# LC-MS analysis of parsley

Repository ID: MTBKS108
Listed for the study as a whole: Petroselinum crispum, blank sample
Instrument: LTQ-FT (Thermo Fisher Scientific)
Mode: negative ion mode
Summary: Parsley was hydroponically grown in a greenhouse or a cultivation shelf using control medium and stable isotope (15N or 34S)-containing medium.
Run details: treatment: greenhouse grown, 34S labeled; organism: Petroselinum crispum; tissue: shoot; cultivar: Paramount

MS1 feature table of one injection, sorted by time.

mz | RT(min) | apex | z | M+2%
896.2232 | 38.31 | 3.0e4 | 2 | -
650.0233 | 38.31 | 2.4e4 | - | -
371.1716 | 38.31 | 2.1e4 | - | -
763.2496 | 38.31 | 2.0e4 | 1 | -
480.4591 | 38.31 | 1.7e4 | - | -
552.5250 | 38.31 | 1.7e4 | - | -
789.3100 | 38.31 | 1.7e4 | - | -
695.6483 | 38.34 | 7.2e4 | 1 | -
489.1045 | 38.34 | 6.0e4 | 1 | -
1052.2530 | 38.34 | 4.6e4 | 1 | -
325.0932 | 38.34 | 3.1e4 | - | -
354.1021 | 38.34 | 3.0e4 | - | -
581.5966 | 38.34 | 2.7e4 | - | -
1050.2577 | 38.34 | 2.2e4 | - | -
819.3317 | 38.34 | 2.0e4 | - | -
965.3886 | 38.34 | 2.0e4 | 1 | -
927.2611 | 38.34 | 1.8e4 | 2 | -
879.3877 | 38.34 | 1.7e4 | 1 | -
1391.3040 | 38.37 | 5.9e4 | 1 | 29
1233.3533 | 38.37 | 5.7e4 | 1 | 29
335.1351 | 38.37 | 4.4e4 | 1 | -
861.3044 | 38.37 | 4.3e4 | 1 | -
1043.2251 | 38.37 | 4.1e4 | 2 | -
1031.2902 | 38.37 | 3.3e4 | 1 | -
820.3233 | 38.37 | 3.2e4 | 1 | -
873.3411 | 38.37 | 2.5e4 | - | -
526.2045 | 38.37 | 1.9e4 | - | -
650.0123 | 38.37 | 1.7e4 | - | -
559.1676 | 38.40 | 4.6e4 | 1 | -
874.3329 | 38.40 | 3.1e4 | 1 | -
725.1934 | 38.40 | 2.6e4 | 1 | -
872.3384 | 38.40 | 2.5e4 | - | -
1421.3515 | 38.40 | 2.2e4 | 1 | -
853.3723 | 38.43 | 3.8e4 | 1 | -
799.3618 | 38.43 | 3.1e4 | 1 | -
563.1415 | 38.43 | 2.5e4 | 1 | -
887.3768 | 38.43 | 2.5e4 | 1 | -
973.4515 | 38.43 | 2.0e4 | 1 | -
1155.3048 | 38.43 | 2.0e4 | 1 | -
581.6237 | 38.43 | 1.8e4 | - | -
973.3779 | 38.43 | 1.6e4 | 1 | -
1021.2475 | 38.46 | 8.1e4 | 1 | 18
363.0924 | 38.46 | 7.6e4 | - | -
326.0966 | 38.46 | 5.7e4 | - | -
923.3780 | 38.46 | 5.2e4 | 1 | 11
949.4508 | 38.46 | 4.1e4 | 1 | -
1003.4620 | 38.46 | 3.2e4 | 1 | -
1027.3884 | 38.46 | 2.9e4 | 1 | -
775.3614 | 38.46 | 2.9e4 | 1 | -
580.2255 | 38.46 | 2.2e4 | 1 | -
553.2067 | 38.46 | 2.2e4 | - | -
1023.4296 | 38.46 | 2.0e4 | 1 | -
1081.4725 | 38.46 | 1.9e4 | - | -
625.1782 | 38.49 | 8.2e4 | 1 | -
977.3883 | 38.49 | 7.1e4 | 1 | 14
899.3773 | 38.49 | 6.6e4 | 1 | -
881.3287 | 38.49 | 5.9e4 | 1 | -
879.3335 | 38.49 | 2.7e4 | 1 | -
953.4251 | 38.49 | 2.6e4 | 1 | -
949.3773 | 38.49 | 2.4e4 | - | -
925.4513 | 38.49 | 2.3e4 | - | -
671.1835 | 38.49 | 1.9e4 | - | -
1051.2943 | 38.49 | 1.9e4 | 1 | -
805.2765 | 38.49 | 1.7e4 | - | -
1025.4455 | 38.49 | 1.6e4 | 1 | -
899.4142 | 38.49 | 1.6e4 | 1 | -
509.1520 | 38.52 | 9.1e4 | 1 | -
361.0967 | 38.52 | 5.7e4 | 1 | -
517.1570 | 38.52 | 5.6e4 | 1 | -
465.1621 | 38.52 | 4.7e4 | 1 | -
951.2785 | 38.52 | 3.4e4 | 1 | -
803.3182 | 38.52 | 2.9e4 | 1 | -
875.4143 | 38.52 | 2.7e4 | 1 | -
827.3183 | 38.52 | 2.1e4 | 1 | -
801.3229 | 38.52 | 1.7e4 | - | -
921.3624 | 38.52 | 1.7e4 | 1 | -
835.2524 | 38.56 | 4.3e4 | 1 | -
391.1980 | 38.56 | 2.6e4 | 1 | -
609.1473 | 38.56 | 2.0e4 | - | -
947.4352 | 38.56 | 2.0e4 | 1 | -
670.2730 | 38.56 | 1.8e4 | - | -
607.1889 | 38.56 | 1.7e4 | 1 | -
761.2884 | 38.60 | 6.9e4 | 1 | 12
537.1834 | 38.60 | 2.9e4 | 1 | -
661.2358 | 38.60 | 2.4e4 | 1 | -
843.2582 | 38.60 | 2.3e4 | 1 | -
491.1777 | 38.60 | 2.1e4 | - | -
689.1932 | 38.63 | 7.5e4 | 1 | 7
833.3093 | 38.63 | 6.3e4 | 1 | -
803.2989 | 38.63 | 4.4e4 | 1 | -
687.1969 | 38.63 | 4.2e4 | 1 | -
817.2782 | 38.63 | 3.5e4 | 1 | -
719.2777 | 38.63 | 3.1e4 | 1 | -
613.1408 | 38.63 | 2.2e4 | 1 | -
437.1671 | 38.67 | 6.1e4 | 1 | -
763.2670 | 38.67 | 6.1e4 | 1 | 9
655.2617 | 38.67 | 6.0e4 | 1 | -
671.2565 | 38.67 | 2.5e4 | - | -
831.2938 | 38.67 | 2.5e4 | 1 | -
501.1623 | 38.67 | 2.4e4 | - | -
977.2955 | 38.67 | 2.1e4 | 1 | -
707.2778 | 38.67 | 2.0e4 | 1 | -
827.2623 | 38.67 | 1.8e4 | 1 | -
857.2738 | 38.70 | 2.1e4 | 1 | -
1233.3767 | 38.70 | 2.0e4 | - | -
526.2087 | 38.70 | 2.0e4 | - | -
613.9051 | 38.70 | 1.7e4 | - | -
1087.2629 | 38.70 | 1.6e4 | - | -
383.1928 | 38.74 | 4.1e4 | 1 | -
1051.2152 | 38.74 | 3.6e4 | 1 | -
399.1302 | 38.74 | 2.3e4 | - | -
1163.3341 | 38.74 | 2.2e4 | 1 | -
581.5919 | 38.74 | 2.1e4 | - | -
645.2050 | 38.74 | 2.1e4 | 1 | -
650.0169 | 38.74 | 1.9e4 | - | -
823.1357 | 38.74 | 1.6e4 | - | -
480.4467 | 38.74 | 1.6e4 | - | -
725.1368 | 38.77 | 7.4e4 | 1 | 13
769.2198 | 38.77 | 3.4e4 | 1 | -
1095.3004 | 38.77 | 3.2e4 | 1 | -
725.1274 | 38.77 | 2.9e4 | - | -
495.2090 | 38.77 | 2.4e4 | 1 | -
613.2148 | 38.77 | 1.9e4 | - | -
1495.3680 | 38.77 | 1.7e4 | 1 | -
1263.3665 | 38.81 | 8.4e4 | 1 | 29
1451.8261 | 38.81 | 6.2e4 | 1 | -
561.1259 | 38.81 | 5.0e4 | 1 | -
1187.3700 | 38.81 | 3.4e4 | 1 | 68
477.1047 | 38.81 | 3.1e4 | 1 | -
1169.2870 | 38.81 | 2.0e4 | 1 | -
557.1884 | 38.81 | 1.9e4 | - | -
145.0349 | 38.81 | 1.7e4 | - | -
1357.8459 | 38.81 | 1.6e4 | - | -
1159.3393 | 38.85 | 6.8e4 | 1 | 31
971.3791 | 38.85 | 2.5e4 | 1 | -
435.1880 | 38.85 | 1.9e4 | 1 | -
690.6553 | 38.85 | 1.8e4 | - | -
1087.3166 | 38.85 | 1.6e4 | 1 | -
713.3034 | 38.89 | 7.7e4 | 1 | -
1165.3860 | 38.89 | 7.6e4 | 1 | 18
1191.4009 | 38.89 | 4.7e4 | 1 | 22
433.1723 | 38.89 | 2.9e4 | 1 | -
563.1626 | 38.89 | 2.7e4 | - | -
389.1823 | 38.89 | 2.6e4 | - | -
1421.3159 | 38.89 | 2.3e4 | 1 | 30
567.1940 | 38.89 | 1.9e4 | - | -
650.0384 | 38.89 | 1.8e4 | - | -
375.1666 | 38.92 | 5.0e4 | 1 | -
1021.2481 | 38.92 | 3.9e4 | 1 | -
873.3982 | 38.92 | 3.0e4 | 1 | -
581.2096 | 38.92 | 2.7e4 | - | -
821.3822 | 38.92 | 1.8e4 | 1 | -
711.2878 | 38.96 | 2.6e4 | 1 | -
1161.3912 | 38.96 | 2.3e4 | - | -
825.3397 | 38.96 | 2.2e4 | 1 | -
581.6186 | 38.96 | 1.9e4 | - | -
899.4148 | 38.96 | 1.8e4 | - | -
689.2669 | 38.96 | 1.8e4 | - | -
1233.3507 | 38.96 | 1.7e4 | - | -
951.4661 | 38.96 | 1.7e4 | - | -
419.1024 | 38.96 | 1.7e4 | - | -
699.2509 | 38.99 | 6.4e4 | 1 | -
1135.3743 | 38.99 | 3.6e4 | 1 | -
593.1519 | 38.99 | 3.6e4 | - | -
739.1877 | 38.99 | 3.1e4 | 1 | -
827.1887 | 38.99 | 3.0e4 | 1 | -
421.0981 | 38.99 | 2.8e4 | - | -
1083.3580 | 38.99 | 2.1e4 | 1 | -
526.2347 | 38.99 | 2.0e4 | - | -
431.1201 | 39.02 | 3.2e4 | - | -
385.1145 | 39.02 | 2.9e4 | 1 | -
651.2906 | 39.02 | 2.8e4 | 1 | -
605.2856 | 39.02 | 2.0e4 | 1 | -
619.1885 | 39.05 | 7.3e4 | 1 | -
803.3921 | 39.05 | 3.1e4 | 1 | -
493.1932 | 39.08 | 1.7e4 | 1 | -
683.1468 | 39.11 | 6.2e4 | 1 | 6
639.1574 | 39.11 | 5.7e4 | 1 | -
665.1939 | 39.11 | 3.3e4 | 1 | -
827.3921 | 39.11 | 2.4e4 | 1 | -
521.1882 | 39.11 | 2.1e4 | - | -
1163.3859 | 39.11 | 2.0e4 | 1 | -
1239.4365 | 39.11 | 1.8e4 | 1 | 40
437.2034 | 39.11 | 1.7e4 | 1 | -
817.2202 | 39.14 | 3.2e4 | 1 | -
1263.4373 | 39.14 | 2.3e4 | 1 | 39
845.2151 | 39.14 | 2.3e4 | 1 | -
581.6284 | 39.14 | 2.1e4 | - | -
650.0619 | 39.14 | 1.8e4 | - | -
503.1777 | 39.18 | 5.6e4 | 1 | -
335.1351 | 39.18 | 5.4e4 | 1 | -
489.1620 | 39.18 | 3.1e4 | 1 | -
495.1149 | 39.18 | 2.1e4 | - | -
799.3614 | 39.18 | 1.8e4 | 1 | -
477.1620 | 39.18 | 1.7e4 | - | -
449.1095 | 39.21 | 8.8e4 | 1 | -
523.2039 | 39.21 | 7.1e4 | - | -
551.1778 | 39.21 | 6.0e4 | 1 | -
361.1509 | 39.21 | 2.5e4 | 1 | -
517.1569 | 39.21 | 2.5e4 | 1 | -
431.1565 | 39.21 | 2.2e4 | 1 | -
543.1361 | 39.21 | 1.8e4 | - | -
1127.3258 | 39.21 | 1.7e4 | 1 | -
791.3347 | 39.25 | 4.0e4 | 1 | -
519.2453 | 39.25 | 3.2e4 | 1 | -
501.1620 | 39.25 | 1.9e4 | - | -
777.2248 | 39.29 | 2.5e4 | 1 | -
793.3502 | 39.29 | 1.9e4 | 1 | -
325.1328 | 39.29 | 1.9e4 | - | -
663.2510 | 39.29 | 1.7e4 | - | -
563.2351 | 39.32 | 6.8e4 | 1 | -
563.1624 | 39.32 | 2.6e4 | 1 | -
559.2037 | 39.32 | 2.6e4 | 1 | -
341.1247 | 39.32 | 2.2e4 | - | -
483.2089 | 39.32 | 2.2e4 | 1 | -
847.3618 | 39.32 | 1.9e4 | 1 | -
805.3141 | 39.32 | 1.8e4 | 1 | -
845.2726 | 39.32 | 1.7e4 | 1 | -
655.2248 | 39.35 | 8.7e4 | 1 | 8
715.3188 | 39.35 | 7.8e4 | 1 | 6
223.0450 | 39.35 | 4.0e4 | 1 | -
789.3188 | 39.35 | 3.7e4 | 1 | -
709.3655 | 39.35 | 2.3e4 | 1 | -
581.5897 | 39.35 | 1.8e4 | - | -
1097.3157 | 39.35 | 1.7e4 | 1 | -
895.4188 | 39.35 | 1.6e4 | 1 | -
481.2660 | 39.39 | 5.9e4 | 1 | -
839.3927 | 39.39 | 3.1e4 | 1 | -
307.1026 | 39.43 | 6.5e4 | 1 | -
835.3246 | 39.43 | 6.0e4 | 1 | 11
591.1937 | 39.43 | 3.1e4 | 1 | -
551.1614 | 39.43 | 2.1e4 | - | -
371.0988 | 39.46 | 3.7e4 | 1 | -
305.1069 | 39.46 | 3.6e4 | 1 | -
533.1517 | 39.46 | 1.9e4 | 1 | -
1023.2621 | 39.50 | 7.4e4 | 1 | 19
1027.3300 | 39.50 | 6.0e4 | 1 | 18
731.2601 | 39.50 | 4.8e4 | 1 | 11
221.0493 | 39.50 | 4.5e4 | 1 | -
355.1038 | 39.50 | 2.6e4 | 1 | -
729.2645 | 39.53 | 3.0e4 | 1 | -
371.1351 | 39.53 | 2.4e4 | - | -
526.2024 | 39.53 | 1.6e4 | - | -
650.0118 | 39.53 | 1.6e4 | - | -
1203.3630 | 39.56 | 6.3e4 | 1 | 20
447.0938 | 39.56 | 5.9e4 | 1 | -
583.2039 | 39.56 | 5.1e4 | 1 | -
695.6482 | 39.56 | 4.8e4 | - | -
489.1044 | 39.56 | 4.4e4 | 1 | -
713.3028 | 39.56 | 4.0e4 | 1 | -
1233.3526 | 39.56 | 1.9e4 | 1 | -
1043.2244 | 39.56 | 1.9e4 | 2 | -
1041.3107 | 39.56 | 1.6e4 | 1 | -
223.0451 | 39.60 | 8.9e4 | 1 | -
693.2965 | 39.60 | 3.0e4 | 1 | -
526.1936 | 39.60 | 1.9e4 | - | -
1077.3318 | 39.63 | 9.6e4 | 1 | 14
857.2002 | 39.63 | 9.1e4 | 1 | 11
607.2438 | 39.63 | 6.2e4 | 1 | -
1157.3582 | 39.63 | 5.9e4 | 1 | 29
1173.3533 | 39.63 | 2.4e4 | 1 | -
691.3008 | 39.63 | 1.9e4 | 1 | -
581.5947 | 39.63 | 1.9e4 | - | -
757.2929 | 39.63 | 1.8e4 | 1 | -
609.2396 | 39.66 | 9.6e4 | 1 | -
593.1518 | 39.66 | 3.7e4 | 1 | -
811.1946 | 39.66 | 3.2e4 | 1 | -
437.1669 | 39.66 | 2.7e4 | - | -
701.2500 | 39.66 | 2.1e4 | 1 | -
817.3142 | 39.66 | 1.7e4 | 1 | -
817.3868 | 39.70 | 5.3e4 | 1 | -
813.3768 | 39.70 | 5.1e4 | 1 | -
1015.4421 | 39.70 | 3.2e4 | 1 | -
685.2550 | 39.70 | 2.9e4 | 1 | -
605.2296 | 39.70 | 2.4e4 | 1 | -
823.3609 | 39.70 | 2.3e4 | 1 | 23
1011.4297 | 39.70 | 1.9e4 | 1 | -
985.4147 | 39.70 | 1.9e4 | 1 | 19
421.1641 | 39.70 | 1.8e4 | - | -
679.1522 | 39.73 | 5.9e4 | 1 | -
777.3191 | 39.73 | 2.1e4 | 1 | -
499.2039 | 39.73 | 1.8e4 | - | -
969.4192 | 39.77 | 7.4e4 | 1 | -
449.1670 | 39.77 | 3.5e4 | - | -
449.1095 | 39.77 | 1.9e4 | 1 | -
1111.3516 | 39.80 | 9.1e4 | 1 | 15
1107.3415 | 39.80 | 5.7e4 | 1 | 19
917.3306 | 39.80 | 4.7e4 | 1 | 17
669.1682 | 39.80 | 3.8e4 | 1 | -
913.3210 | 39.80 | 3.2e4 | 1 | -
544.2043 | 39.80 | 3.1e4 | 1 | -
1187.3685 | 39.84 | 6.7e4 | 1 | 27
477.1044 | 39.84 | 4.1e4 | 1 | -
993.3468 | 39.84 | 3.7e4 | 1 | 18
553.1572 | 39.84 | 2.5e4 | - | -
1233.3745 | 39.84 | 2.4e4 | 1 | 23
695.3165 | 39.84 | 2.4e4 | 1 | -
519.1151 | 39.84 | 1.9e4 | - | -
649.2355 | 39.88 | 5.0e4 | 1 | -
665.1367 | 39.88 | 2.6e4 | 1 | -
567.2664 | 39.88 | 2.3e4 | 1 | -
575.1624 | 39.88 | 1.9e4 | 1 | -
497.2245 | 39.92 | 5.6e4 | 1 | -
431.1201 | 39.92 | 1.7e4 | - | -
439.1826 | 39.92 | 1.6e4 | 1 | -
699.2507 | 39.95 | 3.3e4 | 1 | -
629.2092 | 39.95 | 2.6e4 | 1 | -
551.1778 | 39.95 | 2.1e4 | 1 | -
401.1852 | 39.95 | 2.0e4 | - | -
477.1982 | 39.99 | 9.7e4 | 1 | -
459.1875 | 39.99 | 7.7e4 | 1 | -
498.1621 | 40.02 | 6.4e4 | 1 | -
563.2350 | 40.02 | 3.9e4 | 1 | -
775.2667 | 40.02 | 1.9e4 | 1 | -
379.1977 | 40.05 | 4.8e4 | 1 | -
635.3138 | 40.09 | 9.0e4 | 1 | -
519.1348 | 40.09 | 7.7e4 | 1 | -
547.2402 | 40.09 | 6.2e4 | 1 | -
517.1390 | 40.09 | 5.4e4 | 1 | -
571.2254 | 40.13 | 2.0e4 | 1 | -
593.2820 | 40.13 | 2.0e4 | 1 | -
779.2768 | 40.17 | 4.1e4 | 1 | 9
289.1296 | 40.17 | 3.4e4 | 1 | -
795.3292 | 40.17 | 3.0e4 | 1 | -
803.3559 | 40.17 | 2.2e4 | 1 | -
537.1983 | 40.17 | 2.1e4 | 1 | -
965.3879 | 40.17 | 2.0e4 | 1 | -
485.2246 | 40.20 | 3.1e4 | 1 | -
721.3290 | 40.20 | 3.0e4 | 1 | -
551.1414 | 40.20 | 3.0e4 | 1 | -
595.2247 | 40.20 | 2.7e4 | 1 | -
327.1089 | 40.20 | 2.7e4 | - | -
679.2825 | 40.20 | 2.7e4 | 1 | -
439.2190 | 40.20 | 2.1e4 | - | -
457.1721 | 40.20 | 1.8e4 | 1 | -
619.2613 | 40.20 | 1.7e4 | 1 | -
338.0886 | 40.24 | 4.1e4 | 1 | -
529.1206 | 40.24 | 3.7e4 | 1 | -
679.1520 | 40.24 | 2.7e4 | 1 | -
1113.3670 | 40.24 | 2.6e4 | 1 | -
1187.3687 | 40.24 | 2.2e4 | - | -
595.1310 | 40.24 | 2.1e4 | 1 | -
483.1151 | 40.24 | 1.9e4 | 1 | -
650.0310 | 40.24 | 1.8e4 | - | -
519.1149 | 40.24 | 1.8e4 | 1 | -
715.3399 | 40.24 | 1.6e4 | 1 | -
581.6122 | 40.27 | 2.0e4 | - | -
797.3455 | 40.32 | 5.2e4 | 1 | -
967.4033 | 40.32 | 5.1e4 | 1 | -
1189.3842 | 40.32 | 4.7e4 | 1 | 24
337.1508 | 40.32 | 4.5e4 | 1 | -
381.1769 | 40.32 | 4.2e4 | - | -
471.1514 | 40.32 | 2.2e4 | 1 | -
881.4030 | 40.32 | 1.8e4 | 1 | -
973.4501 | 40.36 | 5.9e4 | 1 | -
801.3768 | 40.36 | 4.0e4 | 1 | -
971.4344 | 40.36 | 3.6e4 | 1 | -
526.2159 | 40.36 | 3.6e4 | - | -
1093.4712 | 40.36 | 1.6e4 | 1 | -
781.1471 | 40.39 | 8.3e4 | 1 | 7
535.2038 | 40.39 | 3.1e4 | 1 | -
581.6053 | 40.39 | 1.7e4 | - | -
499.1958 | 40.39 | 1.7e4 | 1 | -
891.4085 | 40.43 | 2.0e4 | 1 | -
417.1407 | 40.43 | 1.8e4 | 1 | -
489.1983 | 40.43 | 1.7e4 | 1 | -
551.1778 | 40.46 | 3.7e4 | 1 | -
597.1466 | 40.46 | 2.3e4 | 1 | -
843.3877 | 40.46 | 1.8e4 | 1 | -
665.1940 | 40.50 | 2.0e4 | 1 | -
549.2196 | 40.50 | 1.7e4 | 1 | -
647.2194 | 40.53 | 7.8e4 | 1 | -
811.1941 | 40.53 | 3.3e4 | 1 | -
557.1883 | 40.53 | 2.1e4 | 1 | 16
603.1936 | 40.53 | 1.7e4 | 1 | -
593.2092 | 40.57 | 4.7e4 | 1 | -
367.1038 | 40.57 | 2.2e4 | 1 | -
535.1674 | 40.57 | 2.0e4 | - | -
397.1872 | 40.57 | 2.0e4 | - | -
571.1675 | 40.57 | 1.8e4 | - | -
619.1670 | 40.60 | 6.1e4 | 1 | -
625.1414 | 40.60 | 4.6e4 | 1 | -
681.2977 | 40.60 | 4.1e4 | 1 | -
369.1590 | 40.60 | 3.1e4 | 1 | -
525.2196 | 40.64 | 4.8e4 | - | -
345.1558 | 40.64 | 2.4e4 | - | -
495.1148 | 40.67 | 2.8e4 | 1 | -
341.1242 | 40.67 | 2.4e4 | 1 | -
649.2353 | 40.71 | 6.0e4 | 1 | 5
341.0881 | 40.71 | 5.1e4 | 1 | -
683.2405 | 40.71 | 4.7e4 | 1 | -
607.1885 | 40.71 | 4.6e4 | 1 | -
519.1724 | 40.71 | 3.2e4 | 1 | 87
537.1984 | 40.71 | 3.1e4 | 1 | -
565.1572 | 40.71 | 2.5e4 | 1 | -
405.1772 | 40.71 | 1.9e4 | - | -
449.1670 | 40.71 | 1.9e4 | - | -
605.2458 | 40.71 | 1.7e4 | 1 | -
565.1779 | 40.75 | 8.1e4 | 1 | -
543.1362 | 40.75 | 7.8e4 | 1 | -
